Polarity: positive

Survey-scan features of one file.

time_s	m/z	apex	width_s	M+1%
430	149.136	1.2e2	6	13
430	266.065	1.1e2	7	-
430	384.155	3.5e1	6	-
430	235.180	4.6e1	5	-
430	107.084	1.9e1	4	-
430	114.075	1.4e1	6	-
430	143.962	9.3e0	5	-
431	385.159	9.5e1	7	-
431	365.145	7.2e1	7	-
431	361.278	1.8e1	4	-
432	236.174	1.1e1	5	-
432	214.171	8.1e0	5	-
433	112.015	3.7e1	6	-
433	179.154	8.1e0	3	-
433	158.009	8.1e0	5	-
434	100.505	2.2e1	4	-
434	139.993	2.1e1	5	-
434	114.069	8.1e0	5	-
434	199.985	7.1e0	5	-
435	169.977	1.6e1	3	-
435	863.205	7.1e0	3	-
436	113.966	7.7e1	29	-
437	186.962	5.5e1	3	-
437	141.961	5.6e1	8	-
438	102.095	7.4e0	7	-
438	149.958	7.1e0	4	-
438	112.954	9.1e0	4	-
439	115.971	2.3e1	4	-
440	169.978	2.3e1	3	-
441	331.091	2.9e1	4	-
441	139.987	2.7e1	8	-
441	111.516	1.2e1	6	-
442	184.984	1.8e1	9	-
443	186.966	6.3e1	7	-
443	101.061	6.1e0	4	-
443	1279.093	6.1e0	3	-
445	111.982	2.5e1	3	-
445	139.993	2.2e1	5	-
445	112.521	9.5e0	11	-
445	165.988	7.1e0	5	-
446	128.954	7.3e1	24	-
447	111.020	1.0e2	68	-
447	112.966	1.9e1	6	-
447	102.089	9.1e0	7	-
447	159.969	1.6e1	6	-
447	1464.814	6.1e0	3	-
448	110.020	2.8e1	21	-
448	142.958	6.0e0	4	-
449	100.518	1.1e1	4	-
449	154.989	2.6e1	5	-
449	126.963	8.6e0	8	-
450	323.087	3.4e1	3	-
450	169.984	2.5e1	5	-
450	111.986	3.6e1	5	-
451	555.137	7.8e0	5	-
451	112.961	1.7e1	7	-
451	287.072	9.1e0	4	-
452	111.520	1.0e1	5	-
453	613.301	3.9e1	5	-
454	348.274	7.7e1	6	-
454	362.293	6.3e1	8	-
454	133.107	5.2e1	8	-
454	508.374	3.7e1	5	-
454	721.402	2.8e1	5	-
454	1103.563	1.7e1	3	-
454	131.088	1.4e1	8	-
454	267.068	6.5e1	4	-
454	145.958	9.1e0	4	-
455	719.416	1.1e2	6	-
455	125.097	2.5e1	2	-
455	154.998	1.6e1	6	-
455	1098.562	5.2e1	5	-
455	100.508	1.5e1	9	-
456	489.356	4.8e1	5	-
456	355.241	4.2e1	3	-
456	625.477	2.7e1	4	-
456	253.078	2.5e1	3	-
456	395.167	1.1e1	5	-
456	738.364	8.1e0	4	-
456	309.096	5.1e0	5	-
456	1461.449	3.2e1	4	-
457	696.375	3.3e1	4	-
457	167.147	3.7e1	6	-
457	851.546	2.1e1	5	-
457	151.111	2.0e1	4	-
458	736.379	4.1e1	7	-
458	165.132	2.6e1	4	-
459	128.953	4.1e1	5	-
460	121.102	2.6e1	7	-
460	105.069	2.2e1	5	-
460	182.981	1.6e1	4	-
460	119.089	4.5e1	6	-
460	112.023	3.1e1	3	-
461	485.235	4.5e1	5	-
462	271.086	9.1e1	3	-
462	133.101	3.2e1	4	-
462	484.227	3.4e1	6	-
463	195.154	8.5e0	4	-
463	111.018	8.6e1	7	-
463	1461.388	2.4e1	7	-
463	297.103	1.1e1	5	-
464	115.965	2.4e1	8	-
464	139.994	1.9e1	4	-
464	198.157	1.2e1	4	-
465	112.522	1.2e1	4	-
466	277.213	7.4e0	4	-
466	159.972	1.9e1	8	-
466	241.886	1.7e1	7	-
467	117.960	8.1e0	7	-
467	112.014	5.1e1	8	15
468	171.158	5.1e0	5	-
468	488.246	3.0e0	5	-
469	130.971	8.4e1	24	-
469	115.975	2.1e1	5	-
469	114.971	1.0e1	4	-
470	109.104	5.1e0	4	-
470	128.956	8.4e1	19	-
470	186.964	7.2e1	4	-
470	115.968	2.7e1	6	-
471	139.996	2.5e1	5	-
471	100.508	2.1e1	10	-
471	110.022	2.7e1	12	-
471	167.995	5.2e0	5	-
472	141.962	7.1e1	5	-
472	427.115	5.1e0	5	-
473	682.280	3.1e1	4	-
474	186.968	5.5e1	10	-
474	505.278	4.6e1	6	-
475	257.234	8.5e1	5	-
475	283.247	6.8e1	6	-
476	127.035	6.3e0	4	-
476	697.252	1.1e1	4	-
476	618.241	9.0e0	4	-
477	636.231	4.3e1	6	-
477	111.521	1.1e1	4	-
477	140.996	1.1e1	7	-
478	302.262	3.1e1	5	-
479	159.971	1.5e1	6	-
479	145.936	1.5e1	4	-
479	548.316	1.3e1	2	-
479	320.117	6.1e0	4	-
479	553.263	4.1e0	4	-
480	513.275	2.8e1	3	-
480	112.016	6.1e1	9	-
480	154.998	2.6e1	7	-
480	113.021	1.2e1	4	-
480	102.505	5.1e0	5	-
482	102.098	5.1e0	3	-
482	126.954	8.1e0	5	-
482	114.075	7.1e0	6	-
482	165.063	5.1e0	5	-
482	101.070	4.1e0	10	-
483	143.970	2.2e1	3	-
483	557.172	2.2e1	6	-
483	127.970	5.1e0	4	-
484	159.969	1.4e1	6	-
484	186.960	5.9e1	4	-
484	541.203	4.6e0	5	-
485	241.916	1.1e1	3	-
486	156.968	1.6e1	3	-
486	1466.526	5.1e0	5	-
486	141.966	6.9e1	6	-
486	181.128	6.4e0	4	-
487	114.970	1.4e1	10	-
488	112.517	1.2e1	5	-
488	541.148	5.1e0	4	-
488	149.026	2.0e1	5	-
488	101.015	4.1e0	5	-
489	576.196	4.1e0	3	-
489	115.962	1.7e1	5	-
490	141.969	6.6e1	4	-
490	100.510	2.6e1	20	-
490	102.098	6.1e0	3	-
491	126.968	1.1e1	3	-
491	170.976	4.1e0	3	-
491	185.000	1.4e1	6	-
491	113.018	1.1e1	2	-
492	112.017	5.3e1	3	-
492	115.967	2.5e1	13	-
492	159.971	1.5e1	6	-
493	142.961	6.1e0	4	-
493	128.954	7.8e1	15	-
494	130.971	7.9e1	17	-
494	112.511	6.1e0	6	-
494	111.985	3.3e1	13	-
495	113.967	8.8e1	70	-
495	241.888	2.1e1	4	-
495	112.012	4.0e1	3	-
495	126.970	1.1e1	6	-
496	186.968	5.2e1	3	-
496	111.521	1.5e1	9	-
496	114.965	1.4e1	7	-
496	149.953	1.2e1	5	-
496	1464.859	4.1e0	5	-
497	258.896	1.3e1	7	-
497	153.012	7.2e0	5	-
497	110.020	3.2e1	9	-
497	1139.467	3.0e0	4	-
498	156.976	1.4e1	5	-
498	102.091	5.1e0	5	-
498	159.974	1.4e1	4	-
498	112.967	1.4e1	4	-
498	171.986	1.2e1	4	-
498	112.523	9.0e0	4	-
500	128.954	8.0e1	5	-
500	100.508	2.3e1	9	-
500	142.993	6.2e0	4	-
501	113.022	5.6e0	4	-
502	130.971	7.6e1	14	-
502	181.129	2.0e1	4	-
502	172.001	1.6e1	4	-
502	117.960	1.5e1	6	-
502	142.963	1.4e1	6	-
503	101.077	7.7e0	4	-
503	141.969	6.0e1	3	-
503	153.981	7.1e0	11	-
504	186.966	5.5e1	9	-
504	169.981	2.7e1	9	-
504	565.303	1.3e1	4	-
504	199.991	5.1e0	6	-
504	213.902	3.2e0	5	-
505	112.960	2.0e1	4	-
505	600.355	1.6e1	5	-
505	157.036	8.1e0	4	-
506	112.514	9.7e0	5	-
506	145.960	9.1e0	3	-
507	158.008	1.3e1	3	-
507	112.018	5.0e1	5	-
507	100.010	1.2e1	5	-
507	114.072	1.0e1	7	-
508	111.982	3.0e1	12	-
508	137.998	9.2e0	4	-
509	141.965	6.8e1	10	-
510	182.963	8.4e0	4	-
510	184.986	2.2e1	3	-
511	112.508	6.1e0	5	-
511	139.992	2.8e1	4	-
512	1279.262	6.5e0	4	-
512	146.973	5.1e0	5	-
512	102.091	8.1e0	5	-
512	1705.304	8.1e0	3	-
513	128.955	7.8e1	9	-
513	169.983	2.5e1	7	-
514	117.936	8.1e0	7	-
515	145.932	1.5e1	3	-
516	156.992	1.2e1	5	-
517	111.525	2.1e1	7	-
517	137.991	1.1e1	6	-
517	115.963	1.9e1	6	-
518	265.110	4.6e1	3	-
520	142.976	1.2e1	6	-
520	110.020	3.5e1	32	-
520	185.985	4.1e0	4	-
521	111.984	2.8e1	4	-
521	112.521	1.3e1	3	-
522	100.512	2.1e1	4	-
522	143.960	2.2e1	5	-
522	102.087	6.1e0	5	-
523	141.963	7.2e1	6	-
523	186.961	5.7e1	4	-
523	112.960	1.5e1	4	-
523	145.953	1.5e1	4	-
523	117.966	1.4e1	5	-
523	230.246	9.1e0	4	-
523	112.016	6.6e1	16	-
523	154.998	3.6e1	3	-
523	101.515	6.9e0	3	-
523	171.161	6.1e0	4	-
524	172.986	1.1e1	3	-
524	171.999	2.0e1	4	-
525	101.012	4.1e0	5	-
526	111.985	3.7e1	4	-
526	114.082	1.0e1	9	-
527	112.514	1.2e1	5	-
527	1461.385	9.1e0	4	-
527	130.972	8.4e1	33	-
528	100.011	9.1e0	4	-
528	274.868	4.1e0	4	-
528	1461.908	1.5e1	4	-
528	112.520	1.3e1	6	-
529	128.957	7.7e1	11	-
529	141.003	1.2e1	4	-
530	149.967	7.2e0	5	-
530	102.094	1.1e1	3	-
531	113.968	7.6e1	4	-
531	364.125	1.2e1	5	-
533	144.967	3.0e0	5	-
534	113.966	7.7e1	8	-
534	140.999	1.4e1	5	-
534	100.012	1.1e1	4	-
535	111.979	2.4e1	4	-
535	100.508	2.3e1	6	-
535	141.964	7.6e1	6	-
535	110.018	3.8e1	8	-
535	110.519	8.1e0	4	-
535	102.087	6.1e0	3	-
536	111.519	1.8e1	6	-
536	112.517	9.4e0	5	-
536	144.993	8.9e0	4	-
538	154.989	2.8e1	5	-
538	100.514	2.3e1	3	-
538	241.890	2.3e1	4	-
539	115.967	3.3e1	12	-
540	111.525	1.7e1	4	-
540	114.967	1.1e1	7	-
540	142.965	7.9e0	3	-
540	259.905	4.1e0	4	-
540	111.981	2.9e1	5	-
540	100.019	4.5e0	4	-
541	186.960	5.2e1	4	-
541	199.986	4.1e0	4	-
541	130.968	6.4e1	4	-
542	288.296	6.3e1	5	-
542	475.282	6.1e0	4	-
543	412.162	7.1e0	5	-
544	467.241	6.1e1	4	-
544	139.996	2.4e1	3	-
544	171.994	1.8e1	5	-
544	281.109	8.6e1	5	-
544	826.280	4.9e1	5	-
544	119.053	2.0e1	4	-
544	725.230	1.1e1	3	-
544	797.014	6.1e0	4	-
545	425.141	9.5e1	7	-
545	489.115	4.8e1	5	-
545	119.047	2.1e1	5	-
545	303.882	9.1e0	3	-
545	147.070	3.2e1	4	-
545	147.947	6.6e0	5	-
546	433.243	6.2e1	6	-
546	122.071	2.2e1	5	-
546	100.506	2.2e1	7	-
546	101.076	1.3e1	8	-
547	154.987	1.8e1	7	-
548	389.190	8.4e1	4	-
548	410.177	1.0e2	4	-
549	126.951	5.3e0	4	-
551	115.969	2.4e1	5	-
552	147.066	2.0e1	4	-
552	106.081	1.6e1	4	-
552	114.968	1.0e1	4	-
553	114.074	8.6e0	4	-
554	139.992	3.0e1	10	-
554	146.984	5.1e0	5	-
554	102.094	7.1e0	7	-
555	141.962	6.0e1	6	-
555	100.509	3.0e1	13	-
555	184.984	1.7e1	4	-
555	128.955	6.3e1	18	-
555	110.020	3.5e1	14	-
555	115.966	1.9e1	3	-
555	137.969	7.1e0	4	-
556	100.017	9.1e0	6	-
556	1461.856	9.1e0	4	-
556	1469.595	4.1e0	6	-
557	145.921	5.6e0	5	-
557	112.016	6.9e1	31	-
557	156.979	2.3e1	6	-
558	139.994	3.2e1	6	-
558	110.517	5.1e0	4	-
559	241.890	1.9e1	4	-
559	117.959	1.6e1	6	-
559	113.019	9.1e0	8	-
559	184.989	2.1e1	7	-
560	112.521	1.1e1	6	-
560	171.994	1.9e1	3	-
560	126.963	1.1e1	4	-
561	111.521	2.0e1	7	-
561	114.983	1.3e1	5	-
561	254.936	6.1e0	3	-
561	141.966	7.1e1	8	-
561	109.525	4.1e0	5	-
562	113.966	8.6e1	33	-
563	125.967	5.1e0	5	-
563	100.957	6.8e0	5	-
565	101.011	5.3e0	5	-
565	114.080	9.1e0	4	-
566	140.993	1.4e1	4	-
566	117.966	1.1e1	4	-
566	110.017	3.6e1	3	-
566	235.172	4.1e0	5	-
567	169.988	2.7e1	5	-
567	158.024	7.1e0	5	-
567	1462.131	6.0e0	5	-
568	112.519	1.5e1	8	-
568	147.969	1.0e1	7	-
568	330.266	8.1e0	5	-
569	114.075	9.5e0	4	-
569	102.091	8.0e0	4	-
570	110.022	3.4e1	6	-
570	114.971	8.1e0	4	-
570	145.973	7.1e0	5	-
570	156.971	1.6e1	5	-
570	163.995	4.7e0	5	-
571	141.965	7.5e1	8	-
571	140.964	9.0e0	3	-
571	144.984	8.1e0	4	-
572	114.965	1.1e1	3	-
572	153.984	7.1e0	7	-
572	111.521	2.6e1	13	-
